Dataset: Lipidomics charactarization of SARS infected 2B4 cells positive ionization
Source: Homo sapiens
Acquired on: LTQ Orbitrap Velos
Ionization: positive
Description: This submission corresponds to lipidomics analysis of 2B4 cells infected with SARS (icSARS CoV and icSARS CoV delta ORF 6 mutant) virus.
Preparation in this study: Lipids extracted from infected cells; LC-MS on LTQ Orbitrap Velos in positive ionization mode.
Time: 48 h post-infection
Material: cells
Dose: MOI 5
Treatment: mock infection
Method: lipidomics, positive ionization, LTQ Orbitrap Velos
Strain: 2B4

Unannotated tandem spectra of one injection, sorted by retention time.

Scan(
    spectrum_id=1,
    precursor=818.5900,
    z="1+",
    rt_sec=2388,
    mz=[184.0336, 185.0023, 186.0084, 507.3901, 550.3695, 551.3839, 552.3905, 633.6537, 677.7054, 759.6104],
    intensity=[100, 18, 4, 2, 5, 11, 4, 6, 2, 3]
)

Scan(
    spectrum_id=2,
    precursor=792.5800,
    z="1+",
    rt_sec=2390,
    mz=[184.0431, 185.0368, 186.0355, 550.4554, 551.3703, 552.3710, 650.6772, 651.5836],
    intensity=[100, 18, 4, 3, 7, 4, 3, 82]
)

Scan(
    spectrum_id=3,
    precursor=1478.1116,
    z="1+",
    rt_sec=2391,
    mz=[720.5796, 732.5983, 733.9561, 734.6309, 746.6187, 758.5999, 759.4747, 760.7163, 772.6766, 903.7188, 915.7069, 929.6467, 941.6830, 1419.1425],
    intensity=[90, 46, 2, 12, 58, 100, 5, 9, 15, 5, 4, 3, 3, 8]
)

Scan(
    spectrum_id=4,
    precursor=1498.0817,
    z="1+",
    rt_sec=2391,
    mz=[690.6315, 706.6503, 707.6221, 732.6815, 740.7162, 758.6772, 766.6806, 782.6577, 791.7050, 792.6575, 793.6942, 807.6951, 808.7073, 1439.0840],
    intensity=[59, 20, 17, 20, 13, 18, 26, 23, 23, 29, 12, 12, 100, 18]
)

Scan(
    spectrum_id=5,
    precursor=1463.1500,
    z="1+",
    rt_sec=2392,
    mz=[704.5638, 705.6082, 716.6452, 717.6350, 719.6926, 731.5917, 746.6998, 747.6637, 758.5942, 759.6694, 772.6262, 929.6470, 941.6584, 1404.0895],
    intensity=[7, 57, 7, 7, 5, 3, 9, 4, 100, 5, 8, 4, 86, 4]
)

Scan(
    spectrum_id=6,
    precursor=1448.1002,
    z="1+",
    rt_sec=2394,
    mz=[690.5814, 704.6119, 716.5897, 732.5973, 758.5980, 759.4396, 772.7107, 775.6708, 873.6838, 941.7559, 1389.1619],
    intensity=[80, 9, 8, 6, 100, 2, 17, 2, 5, 8, 7]
)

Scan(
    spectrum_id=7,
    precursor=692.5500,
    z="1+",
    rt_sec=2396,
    mz=[184.0227, 184.9974, 185.9923, 451.3057, 452.3201, 551.5259, 636.4455],
    intensity=[100, 28, 11, 4, 4, 5, 4]
)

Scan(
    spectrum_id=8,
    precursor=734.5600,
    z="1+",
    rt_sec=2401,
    mz=[184.0377, 185.0379, 186.0419],
    intensity=[100, 27, 11]
)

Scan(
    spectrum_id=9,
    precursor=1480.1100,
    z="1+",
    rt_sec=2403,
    mz=[690.5414, 720.5972, 721.5704, 722.7084, 732.6446, 733.5695, 734.5995, 746.6125, 747.6199, 748.6854, 758.6516, 759.6038, 760.6761, 790.5979],
    intensity=[68, 39, 44, 23, 29, 41, 37, 39, 59, 41, 26, 56, 40, 100]
)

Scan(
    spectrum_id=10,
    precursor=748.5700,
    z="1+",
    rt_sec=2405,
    mz=[184.0439, 185.0310, 186.0374, 359.2609, 364.2258, 388.2623, 390.2808, 730.5466],
    intensity=[100, 28, 11, 7, 3, 5, 28, 5]
)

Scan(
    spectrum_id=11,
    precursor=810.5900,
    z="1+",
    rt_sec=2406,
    mz=[184.0173, 184.9708, 185.9842, 528.3647],
    intensity=[100, 13, 2, 2]
)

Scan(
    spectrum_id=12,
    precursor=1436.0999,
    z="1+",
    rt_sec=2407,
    mz=[690.5988, 691.2306, 704.6402, 716.6083, 720.6111, 746.6334, 760.6432, 873.7395, 929.8071, 1377.1155],
    intensity=[81, 3, 13, 6, 6, 100, 15, 6, 7, 5]
)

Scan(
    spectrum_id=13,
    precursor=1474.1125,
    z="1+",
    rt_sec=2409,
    mz=[690.5884, 691.6282, 692.6396, 704.6979, 716.6720, 730.7285, 758.6169, 772.7253, 783.6832, 784.6633, 798.6609, 873.7451, 967.7898, 1415.1042],
    intensity=[79, 4, 3, 11, 23, 3, 22, 4, 4, 100, 15, 4, 7, 6]
)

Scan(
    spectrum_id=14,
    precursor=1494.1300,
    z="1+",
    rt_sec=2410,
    mz=[720.5907, 721.6922, 746.6260, 747.6393, 748.6256, 760.6788, 761.6682, 762.6371, 772.7329, 773.6426, 774.7020, 930.7512, 931.6849, 1435.2468],
    intensity=[2, 4, 59, 100, 56, 10, 15, 10, 3, 4, 4, 5, 4, 7]
)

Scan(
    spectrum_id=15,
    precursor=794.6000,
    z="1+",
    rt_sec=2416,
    mz=[184.0449, 185.0240, 186.0364, 611.5690, 651.6270, 652.6188, 653.5929, 654.2458, 735.5550],
    intensity=[100, 21, 7, 4, 5, 8, 74, 3, 15]
)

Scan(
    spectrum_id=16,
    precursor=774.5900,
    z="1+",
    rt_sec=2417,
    mz=[184.0456, 185.0394, 186.0508, 361.2942, 387.2997, 388.2558, 390.2869, 414.3009, 416.3187, 756.5635],
    intensity=[100, 27, 9, 2, 4, 9, 3, 11, 3, 4]
)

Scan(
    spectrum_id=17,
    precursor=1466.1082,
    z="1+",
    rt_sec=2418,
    mz=[706.6818, 719.8278, 720.6540, 732.7010, 733.6609, 734.7290, 746.6448, 747.5956, 748.7502, 759.7534, 760.6611, 903.8112, 929.6619, 1407.1415],
    intensity=[3, 3, 92, 3, 5, 16, 100, 4, 3, 4, 17, 4, 8, 7]
)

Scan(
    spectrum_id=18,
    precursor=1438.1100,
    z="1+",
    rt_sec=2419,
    mz=[690.5861, 691.5892, 692.5777, 705.6353, 706.5950, 720.6548, 732.6759, 746.5983, 747.6285, 748.6333, 760.6116, 761.6909, 762.6174, 1379.1865],
    intensity=[44, 80, 83, 18, 33, 10, 27, 85, 100, 61, 13, 14, 9, 13]
)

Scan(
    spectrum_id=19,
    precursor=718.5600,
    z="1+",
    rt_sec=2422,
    mz=[184.0325, 184.9844, 186.0313, 577.5463, 700.6390],
    intensity=[100, 14, 4, 10, 2]
)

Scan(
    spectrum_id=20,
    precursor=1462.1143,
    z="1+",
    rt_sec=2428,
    mz=[690.5776, 704.6432, 716.6047, 730.5996, 742.6579, 746.5989, 760.6217, 772.6254, 786.6898, 899.8134, 929.7234, 955.7831, 1403.1949],
    intensity=[35, 6, 94, 11, 3, 100, 15, 38, 5, 4, 9, 4, 8]
)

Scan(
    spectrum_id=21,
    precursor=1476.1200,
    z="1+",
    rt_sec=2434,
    mz=[690.6219, 691.5841, 692.5900, 717.6303, 718.6089, 758.6019, 759.6514, 760.7015, 784.6447, 785.6107, 786.6217, 798.6692, 967.7565, 1417.1534],
    intensity=[12, 25, 100, 15, 28, 20, 17, 17, 73, 29, 20, 15, 12, 13]
)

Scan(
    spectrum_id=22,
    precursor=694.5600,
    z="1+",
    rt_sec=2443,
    mz=[184.0728, 185.0766, 186.0773],
    intensity=[100, 28, 12]
)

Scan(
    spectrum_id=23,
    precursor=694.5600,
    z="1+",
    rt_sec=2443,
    mz=[184.0241, 185.0151, 185.9985, 234.1580, 637.4471, 638.4516],
    intensity=[100, 34, 15, 3, 7, 27]
)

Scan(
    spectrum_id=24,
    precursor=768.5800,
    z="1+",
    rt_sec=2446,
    mz=[184.0462, 185.0341, 186.0183, 526.3845, 527.3807, 528.3747, 585.5605, 625.5515, 626.5933, 627.5900, 709.5225],
    intensity=[100, 21, 7, 3, 6, 4, 6, 4, 6, 47, 29]
)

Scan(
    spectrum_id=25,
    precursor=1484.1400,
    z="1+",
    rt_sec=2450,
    mz=[692.5897, 706.6254, 716.6322, 717.6294, 718.6178, 766.6163, 767.6201, 768.6301, 780.6526, 792.6467, 793.6299, 806.7460, 975.6376, 1425.1077],
    intensity=[72, 10, 12, 19, 49, 39, 21, 18, 8, 100, 10, 16, 7, 12]
)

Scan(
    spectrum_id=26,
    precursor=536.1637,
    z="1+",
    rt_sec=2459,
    mz=[149.0445, 167.0550, 221.0839, 223.0631, 225.0426, 239.0945, 264.2682, 281.0506, 299.0610, 326.9641, 341.0171, 344.9758, 359.0277, 415.0354],
    intensity=[41, 15, 9, 8, 3, 6, 5, 60, 100, 3, 7, 24, 14, 35]
)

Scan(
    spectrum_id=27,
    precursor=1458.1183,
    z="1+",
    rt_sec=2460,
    mz=[690.6490, 691.6533, 692.6033, 706.7085, 716.6903, 742.5870, 766.6180, 767.5953, 768.6813, 780.6276, 875.6455, 949.7408, 1399.0895],
    intensity=[2, 3, 100, 14, 3, 2, 84, 5, 4, 15, 4, 9, 6]
)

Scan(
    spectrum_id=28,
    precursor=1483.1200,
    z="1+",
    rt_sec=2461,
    mz=[690.6198, 716.5908, 717.5931, 730.6954, 731.6281, 766.6031, 767.6180, 780.7115, 781.7028, 792.6665, 793.6165, 899.7036, 950.7788, 1424.2030],
    intensity=[9, 82, 78, 9, 9, 86, 100, 12, 12, 12, 13, 8, 10, 10]
)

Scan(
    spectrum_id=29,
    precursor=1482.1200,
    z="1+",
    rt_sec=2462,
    mz=[690.6085, 692.6337, 716.6123, 730.6200, 766.6442, 780.6654, 790.6327, 792.6218, 899.6740, 949.6868, 1423.1392],
    intensity=[8, 4, 78, 9, 100, 14, 4, 14, 5, 7, 6]
)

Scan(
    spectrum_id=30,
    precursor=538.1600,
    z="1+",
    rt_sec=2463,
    mz=[149.0447, 151.0414, 167.0552, 281.0507, 282.0512, 283.0480, 299.0613, 300.0619, 301.0586, 344.9756, 345.9765, 346.9734, 361.0252, 417.0339],
    intensity=[84, 18, 33, 61, 33, 53, 100, 57, 98, 20, 18, 36, 20, 37]
)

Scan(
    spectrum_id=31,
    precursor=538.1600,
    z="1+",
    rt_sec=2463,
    mz=[281.0510, 282.0493, 283.0334, 504.1713, 505.1522, 520.1423, 521.1589],
    intensity=[11, 8, 12, 12, 40, 40, 100]
)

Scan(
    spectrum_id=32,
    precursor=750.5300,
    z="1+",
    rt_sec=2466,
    mz=[266.2343, 267.2415, 364.2336, 365.2421, 366.2552, 385.2534, 386.2615, 387.2614, 390.2553, 609.5397, 732.5657],
    intensity=[3, 3, 75, 100, 50, 20, 41, 31, 2, 10, 33]
)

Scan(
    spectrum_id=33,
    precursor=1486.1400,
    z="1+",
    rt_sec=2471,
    mz=[692.6255, 693.6061, 694.6267, 718.6505, 719.6445, 720.6112, 766.6704, 767.6282, 768.7374, 782.6716, 792.7827, 793.6737, 794.6326, 1427.2584],
    intensity=[41, 65, 29, 49, 95, 100, 66, 79, 63, 14, 34, 57, 50, 19]
)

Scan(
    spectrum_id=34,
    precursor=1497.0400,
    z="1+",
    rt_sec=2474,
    mz=[704.5812, 705.7012, 717.6471, 719.7546, 730.6595, 731.6127, 766.6813, 767.7229, 779.7177, 780.6472, 781.6766, 792.6959, 793.8254, 975.8989],
    intensity=[24, 53, 18, 18, 41, 29, 45, 36, 15, 36, 22, 100, 52, 43]
)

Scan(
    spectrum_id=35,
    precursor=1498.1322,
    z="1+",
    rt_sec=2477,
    mz=[706.6774, 716.6110, 732.6980, 733.5975, 746.6149, 766.6396, 767.6261, 780.6593, 781.7433, 782.7253, 783.6646, 792.6375, 793.6010, 1440.1761],
    intensity=[12, 15, 75, 59, 10, 58, 100, 12, 12, 13, 12, 21, 21, 13]
)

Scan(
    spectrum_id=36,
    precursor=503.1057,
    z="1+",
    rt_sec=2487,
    mz=[91.0573, 149.0446, 167.0551, 221.0839, 239.0945, 264.2679, 281.0505, 299.0611, 326.9646, 341.0170, 344.9757, 359.0277, 399.0046, 415.0355],
    intensity=[7, 100, 37, 20, 12, 3, 57, 95, 7, 10, 70, 25, 2, 25]
)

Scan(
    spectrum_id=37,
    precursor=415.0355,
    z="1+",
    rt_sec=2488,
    mz=[91.0574, 119.0854, 326.9651, 344.9759, 415.0353],
    intensity=[7, 100, 7, 63, 23]
)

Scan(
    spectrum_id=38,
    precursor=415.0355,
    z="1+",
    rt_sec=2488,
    mz=[91.0813, 119.0670, 127.0238, 132.9974, 247.1079, 277.1637, 279.1715, 295.1099, 326.9755, 344.9781, 397.2705, 399.0589],
    intensity=[3, 100, 7, 5, 3, 8, 3, 25, 39, 4, 5, 2]
)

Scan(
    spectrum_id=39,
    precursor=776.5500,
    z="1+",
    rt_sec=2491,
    mz=[184.0223, 293.3369, 385.2854, 386.2753, 387.2731, 390.2789, 391.2784, 392.2780, 591.5743, 607.5178, 635.5742, 757.5897, 758.6074],
    intensity=[4, 2, 19, 34, 24, 69, 100, 55, 6, 2, 9, 3, 30]
)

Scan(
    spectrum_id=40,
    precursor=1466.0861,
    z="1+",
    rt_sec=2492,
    mz=[692.7280, 693.7732, 718.7004, 719.7267, 720.7125, 732.6843, 733.8168, 734.6987, 746.6759, 747.7190, 748.6258, 773.6340, 774.7374, 1407.2317],
    intensity=[24, 34, 64, 88, 100, 35, 38, 46, 64, 83, 32, 41, 29, 24]
)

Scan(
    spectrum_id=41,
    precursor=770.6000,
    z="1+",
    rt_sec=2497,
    mz=[184.0197, 185.0076, 186.0236, 386.2358, 505.2587, 629.5481, 647.5499, 727.5101],
    intensity=[72, 17, 6, 5, 4, 21, 10, 100]
)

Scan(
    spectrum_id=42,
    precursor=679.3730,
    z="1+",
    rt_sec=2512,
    mz=[184.0279, 305.2956, 322.0292, 323.3206, 555.5290, 567.3802, 622.4893, 623.4514, 660.9748, 661.7745, 662.4023],
    intensity=[15, 15, 32, 100, 3, 10, 5, 73, 4, 12, 76]
)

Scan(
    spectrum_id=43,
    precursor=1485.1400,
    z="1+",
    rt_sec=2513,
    mz=[692.6075, 716.6024, 717.6119, 718.6248, 719.6129, 742.7397, 743.6127, 766.5884, 767.6016, 768.6196, 769.6357, 792.6222, 793.6820, 1426.1826],
    intensity=[21, 52, 48, 83, 80, 74, 59, 60, 63, 85, 100, 20, 17, 24]
)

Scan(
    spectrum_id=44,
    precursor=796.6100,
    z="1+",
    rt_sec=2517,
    mz=[184.0340, 184.9980, 186.0154, 655.6001, 753.5181],
    intensity=[100, 21, 5, 5, 12]
)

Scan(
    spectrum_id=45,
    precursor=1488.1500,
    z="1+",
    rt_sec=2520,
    mz=[716.5193, 718.6151, 719.6388, 720.6850, 733.7010, 742.7000, 744.6930, 746.6284, 768.6577, 769.6591, 770.6379, 783.7433, 784.6936, 1429.1633],
    intensity=[11, 60, 89, 56, 11, 27, 12, 29, 74, 100, 69, 11, 12, 19]
)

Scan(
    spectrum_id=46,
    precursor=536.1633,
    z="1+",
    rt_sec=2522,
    mz=[149.0446, 167.0551, 221.0840, 223.0631, 239.0946, 281.0506, 299.0611, 341.0175, 344.9760, 359.0278, 415.0355, 423.2080, 479.2699, 480.2732],
    intensity=[41, 14, 11, 9, 5, 60, 100, 7, 24, 15, 34, 8, 62, 20]
)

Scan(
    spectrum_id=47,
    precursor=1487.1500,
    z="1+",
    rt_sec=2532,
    mz=[718.6512, 719.6710, 732.7347, 733.6902, 742.6731, 744.7555, 745.8168, 768.6799, 769.6848, 782.7148, 783.7325, 951.8499, 952.7959, 1428.2775],
    intensity=[83, 73, 12, 11, 5, 6, 8, 89, 100, 12, 16, 9, 7, 9]
)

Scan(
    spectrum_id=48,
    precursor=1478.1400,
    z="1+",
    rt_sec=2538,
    mz=[718.5955, 719.5094, 720.5813, 732.6032, 734.6079, 735.6992, 743.5934, 744.7175, 759.6880, 760.6521, 774.6381, 901.7152, 943.7357, 1419.1610],
    intensity=[100, 8, 4, 12, 11, 3, 3, 12, 3, 66, 15, 3, 10, 6]
)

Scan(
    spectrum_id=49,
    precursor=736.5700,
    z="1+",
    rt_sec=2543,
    mz=[184.0730, 185.0766, 186.0774],
    intensity=[100, 24, 11]
)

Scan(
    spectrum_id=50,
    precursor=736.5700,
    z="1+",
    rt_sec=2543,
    mz=[184.0298, 185.0326, 186.0287, 359.2368, 378.2758, 718.5519],
    intensity=[100, 30, 11, 10, 31, 7]
)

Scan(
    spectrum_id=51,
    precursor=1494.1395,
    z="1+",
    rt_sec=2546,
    mz=[734.6064, 735.5286, 748.6559, 760.6342, 761.6962, 774.6534, 917.7312, 943.7703, 1435.1517],
    intensity=[94, 2, 13, 100, 3, 15, 5, 6, 7]
)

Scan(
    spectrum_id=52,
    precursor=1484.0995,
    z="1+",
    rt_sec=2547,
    mz=[690.5999, 692.6829, 716.7074, 718.6332, 730.6090, 732.6583, 742.6906, 766.6317, 768.7002, 780.7034, 782.7933, 792.6353, 794.6943, 1425.1748],
    intensity=[10, 10, 53, 58, 12, 9, 52, 49, 100, 12, 10, 14, 29, 11]
)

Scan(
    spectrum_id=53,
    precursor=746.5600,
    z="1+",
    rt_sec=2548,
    mz=[184.0155, 184.9900, 186.0396, 605.4783, 703.5103],
    intensity=[100, 13, 4, 5, 28]
)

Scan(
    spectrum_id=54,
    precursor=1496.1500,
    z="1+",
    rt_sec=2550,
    mz=[734.6271, 735.6457, 736.6248, 748.6526, 749.6301, 750.6842, 760.6373, 761.6538, 762.6399, 774.6558, 775.6329, 776.6498, 918.6818, 1437.1760],
    intensity=[57, 92, 50, 7, 12, 9, 53, 100, 63, 8, 12, 11, 6, 11]
)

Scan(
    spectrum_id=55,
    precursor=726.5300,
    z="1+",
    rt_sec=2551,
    mz=[361.2596, 362.2583, 363.2612, 364.2491, 365.2429, 366.2596, 585.5147, 708.5427],
    intensity=[16, 32, 22, 69, 100, 53, 4, 34]
)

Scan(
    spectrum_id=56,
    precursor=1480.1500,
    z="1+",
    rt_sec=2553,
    mz=[718.6085, 719.5984, 720.6201, 734.6005, 735.6809, 744.6187, 745.6559, 746.7037, 760.6117, 761.6492, 762.6249, 775.6764, 944.7046, 1421.2336],
    intensity=[51, 100, 62, 40, 25, 23, 43, 37, 67, 75, 41, 17, 16, 14]
)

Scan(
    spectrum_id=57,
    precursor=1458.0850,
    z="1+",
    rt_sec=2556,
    mz=[450.1816, 690.7451, 692.6830, 704.7073, 716.6818, 718.6225, 724.6627, 735.8363, 737.6658, 738.5521, 742.6748, 756.7126, 766.5417, 768.6110],
    intensity=[12, 38, 57, 19, 36, 12, 17, 13, 23, 27, 70, 15, 24, 100]
)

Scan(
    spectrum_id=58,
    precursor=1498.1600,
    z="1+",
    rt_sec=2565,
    mz=[125.0003, 184.0731, 185.0766, 186.0776],
    intensity=[2, 100, 21, 11]
)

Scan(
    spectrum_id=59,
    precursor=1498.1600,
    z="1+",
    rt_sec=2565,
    mz=[734.6326, 735.6396, 736.6503, 737.6505, 738.6479, 750.6637, 760.7561, 761.7047, 762.6631, 763.6577, 764.7061, 776.6980, 777.7319, 1439.1843],
    intensity=[24, 73, 96, 73, 26, 14, 30, 74, 100, 79, 28, 14, 13, 20]
)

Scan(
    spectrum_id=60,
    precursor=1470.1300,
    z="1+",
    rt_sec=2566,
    mz=[734.6226, 735.6342, 736.6409, 748.6215, 749.6481, 750.7589, 917.7576, 918.8510, 919.8167, 1411.1414],
    intensity=[56, 100, 52, 5, 13, 7, 2, 6, 3, 5]
)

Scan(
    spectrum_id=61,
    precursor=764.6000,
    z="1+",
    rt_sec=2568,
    mz=[124.9996, 184.0731, 185.0767, 186.0775, 187.0809],
    intensity=[3, 100, 43, 44, 11]
)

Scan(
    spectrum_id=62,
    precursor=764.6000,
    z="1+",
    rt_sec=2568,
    mz=[184.0120, 185.0087, 186.0321, 187.0197, 188.0056, 609.5730, 623.5836, 705.5155],
    intensity=[100, 51, 49, 12, 2, 2, 5, 8]
)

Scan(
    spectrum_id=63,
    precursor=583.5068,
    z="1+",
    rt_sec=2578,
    mz=[201.1432, 203.1943, 267.2183, 269.2031, 271.2311, 277.2343, 279.2732, 285.1974, 287.2421, 425.4891, 491.4817, 509.5090, 527.4297, 565.5349],
    intensity=[5, 8, 6, 18, 5, 6, 100, 13, 5, 5, 15, 8, 42, 30]
)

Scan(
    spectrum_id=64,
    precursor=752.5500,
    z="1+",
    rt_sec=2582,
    mz=[361.2893, 362.2772, 363.2700, 364.2666, 365.2531, 366.2685, 387.2855, 388.2957, 389.2903, 390.2753, 391.2781, 392.2703, 611.5792, 734.5980],
    intensity=[14, 25, 15, 67, 89, 44, 21, 40, 34, 64, 100, 56, 14, 58]
)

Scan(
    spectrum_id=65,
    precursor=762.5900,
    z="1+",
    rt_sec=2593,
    mz=[184.0619, 185.0420, 186.0567],
    intensity=[100, 27, 10]
)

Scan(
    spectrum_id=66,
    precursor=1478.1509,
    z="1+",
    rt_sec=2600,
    mz=[692.5355, 717.6123, 718.5913, 732.7068, 734.6039, 744.6447, 760.6010, 761.6511, 762.5942, 774.6832, 786.7188, 901.6226, 943.6066, 1419.2183],
    intensity=[4, 7, 100, 11, 11, 20, 83, 5, 6, 12, 4, 4, 10, 8]
)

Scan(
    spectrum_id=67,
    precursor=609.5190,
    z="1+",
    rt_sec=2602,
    mz=[261.2268, 269.2132, 277.2803, 279.2452, 285.2574, 287.2409, 305.2500, 311.3263, 355.0431, 517.5613, 535.5794, 553.3743, 573.4899, 591.5265],
    intensity=[5, 6, 5, 100, 6, 7, 22, 7, 34, 6, 6, 15, 5, 31]
)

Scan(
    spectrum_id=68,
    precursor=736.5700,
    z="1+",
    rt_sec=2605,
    mz=[184.0348, 185.0247, 186.0154, 378.2736],
    intensity=[100, 31, 12, 2]
)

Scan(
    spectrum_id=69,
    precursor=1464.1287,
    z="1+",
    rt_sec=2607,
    mz=[703.7828, 704.5957, 718.5887, 730.5594, 734.5359, 748.7428, 760.5946, 761.6691, 774.6896, 885.6621, 887.7085, 943.7528, 944.7042, 1405.1149],
    intensity=[7, 80, 11, 15, 14, 3, 100, 15, 13, 3, 5, 19, 16, 4]
)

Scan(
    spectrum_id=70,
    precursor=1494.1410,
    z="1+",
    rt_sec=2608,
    mz=[734.5990, 748.7020, 760.6328, 761.6605, 774.6456, 917.6797, 943.7079, 1435.1526],
    intensity=[100, 13, 98, 3, 14, 4, 6, 5]
)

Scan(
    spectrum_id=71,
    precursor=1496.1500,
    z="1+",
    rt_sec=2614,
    mz=[734.6227, 735.6135, 736.6293, 748.6301, 749.6936, 750.6934, 760.6855, 761.6406, 762.6438, 774.7208, 775.6603, 776.7626, 918.6997, 1437.1320],
    intensity=[53, 90, 47, 7, 11, 9, 50, 100, 58, 7, 12, 7, 6, 9]
)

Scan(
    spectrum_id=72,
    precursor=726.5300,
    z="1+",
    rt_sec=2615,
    mz=[337.2547, 361.2735, 362.2803, 363.2979, 364.2631, 365.2694, 366.2709, 390.2717, 546.5449, 585.5455, 586.1964, 667.5333, 708.5897],
    intensity=[9, 12, 23, 16, 50, 73, 40, 43, 3, 100, 5, 2, 29]
)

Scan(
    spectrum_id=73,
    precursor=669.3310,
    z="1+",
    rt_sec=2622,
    mz=[277.2564, 295.2698, 340.0118, 613.5426, 650.8524, 652.2855],
    intensity=[10, 100, 31, 2, 3, 98]
)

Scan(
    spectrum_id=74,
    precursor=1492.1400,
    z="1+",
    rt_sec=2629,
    mz=[706.6484, 731.7341, 732.6137, 734.6151, 746.6518, 758.6646, 760.6273, 761.6270, 774.6532, 786.6417, 787.6957, 915.6921, 943.7151, 1433.2648],
    intensity=[21, 10, 100, 6, 14, 7, 97, 9, 17, 20, 5, 5, 11, 9]
)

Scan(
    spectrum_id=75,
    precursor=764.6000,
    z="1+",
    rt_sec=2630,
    mz=[184.0729, 185.0766, 186.0774, 187.0810],
    intensity=[100, 38, 39, 9]
)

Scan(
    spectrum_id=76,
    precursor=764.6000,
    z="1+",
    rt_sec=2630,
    mz=[184.0237, 185.0177, 186.0327, 186.9919, 378.2850, 379.3367, 609.5795, 623.5568, 705.5717, 721.5489, 746.6075],
    intensity=[100, 48, 45, 13, 4, 2, 9, 39, 6, 3, 3]
)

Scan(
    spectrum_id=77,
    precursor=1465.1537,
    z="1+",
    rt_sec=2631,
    mz=[704.6896, 705.7477, 706.6078, 720.6051, 732.6105, 734.6242, 760.6111, 761.6163, 762.7260, 774.6324, 889.7532, 943.6625, 944.6738, 1407.2108],
    intensity=[4, 13, 100, 12, 18, 20, 91, 16, 5, 14, 3, 15, 5, 8]
)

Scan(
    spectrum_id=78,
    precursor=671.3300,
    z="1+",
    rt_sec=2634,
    mz=[277.2799, 278.3361, 295.2366, 296.2716, 297.3645, 340.0129, 341.0977, 341.9817, 654.2379, 655.0673],
    intensity=[5, 2, 44, 20, 15, 8, 9, 15, 100, 2]
)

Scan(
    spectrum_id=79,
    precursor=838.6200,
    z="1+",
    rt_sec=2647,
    mz=[184.0281, 185.0228, 186.0011, 653.6223],
    intensity=[100, 21, 4, 22]
)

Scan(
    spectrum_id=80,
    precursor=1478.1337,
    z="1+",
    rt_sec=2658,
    mz=[692.6530, 716.6597, 717.7068, 718.6221, 732.6348, 734.6553, 744.5782, 760.7157, 761.7296, 774.7126, 786.6956, 901.7812, 943.7708, 1419.2695],
    intensity=[8, 7, 9, 100, 14, 5, 11, 72, 6, 16, 4, 4, 9, 9]
)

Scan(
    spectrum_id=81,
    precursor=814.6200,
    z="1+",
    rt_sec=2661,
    mz=[120.9660, 124.9997, 164.0079, 184.0730, 185.0767, 186.0775, 651.5342, 673.5153],
    intensity=[2, 2, 4, 100, 23, 11, 2, 11]
)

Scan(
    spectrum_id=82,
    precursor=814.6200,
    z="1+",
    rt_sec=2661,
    mz=[184.0138, 184.9914, 185.9852, 629.5961, 673.5607, 691.6113, 755.5365, 771.5312],
    intensity=[100, 25, 10, 12, 47, 4, 9, 54]
)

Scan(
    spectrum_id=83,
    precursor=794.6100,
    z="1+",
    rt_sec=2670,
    mz=[184.0159, 651.5894, 652.6069, 653.5864],
    intensity=[51, 5, 13, 100]
)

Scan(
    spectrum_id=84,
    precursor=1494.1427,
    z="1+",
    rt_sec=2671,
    mz=[732.6228, 733.6327, 734.6240, 735.4738, 748.7507, 760.6421, 761.6436, 762.7354, 774.7292, 917.7169, 943.6664, 1435.2797],
    intensity=[6, 10, 86, 4, 11, 100, 10, 3, 13, 5, 6, 7]
)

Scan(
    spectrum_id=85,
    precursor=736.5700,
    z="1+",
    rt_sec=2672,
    mz=[124.9992, 184.0729, 185.0766, 186.0773],
    intensity=[3, 100, 26, 11]
)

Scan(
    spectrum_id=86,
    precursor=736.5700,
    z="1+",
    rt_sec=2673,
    mz=[184.0376, 185.0339, 186.0208, 378.3483],
    intensity=[100, 29, 12, 2]
)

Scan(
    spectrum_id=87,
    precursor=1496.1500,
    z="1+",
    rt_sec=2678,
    mz=[734.6098, 735.6027, 736.6113, 748.6392, 749.6355, 750.7355, 760.6106, 761.6145, 762.6250, 774.6006, 775.6949, 776.7239, 944.7278, 1437.1401],
    intensity=[63, 91, 46, 13, 13, 7, 50, 100, 68, 8, 11, 7, 7, 14]
)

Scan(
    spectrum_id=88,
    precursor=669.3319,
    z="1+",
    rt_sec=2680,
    mz=[277.2422, 295.2483, 339.9961, 652.2593, 652.9139],
    intensity=[11, 94, 32, 100, 4]
)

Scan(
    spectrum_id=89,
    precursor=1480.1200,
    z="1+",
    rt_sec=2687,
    mz=[706.6753, 718.6810, 719.6389, 720.6422, 732.5948, 734.6532, 746.7356, 748.6357, 760.6510, 761.6806, 762.6321, 774.6813, 775.7351, 1421.1356],
    intensity=[11, 51, 68, 100, 38, 23, 26, 28, 88, 60, 42, 29, 17, 19]
)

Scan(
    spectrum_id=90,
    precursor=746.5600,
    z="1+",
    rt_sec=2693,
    mz=[184.0409, 603.6169, 604.6268, 605.5865, 606.2970, 703.5143],
    intensity=[24, 9, 14, 100, 4, 3]
)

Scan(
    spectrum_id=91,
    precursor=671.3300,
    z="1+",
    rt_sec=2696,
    mz=[165.1305, 277.2634, 295.2674, 296.2885, 340.0217, 341.0035, 341.9524, 419.3152, 571.5243, 597.5888, 652.6754, 653.4517, 654.3169, 660.5839],
    intensity=[3, 8, 61, 23, 7, 9, 21, 3, 4, 3, 3, 11, 100, 3]
)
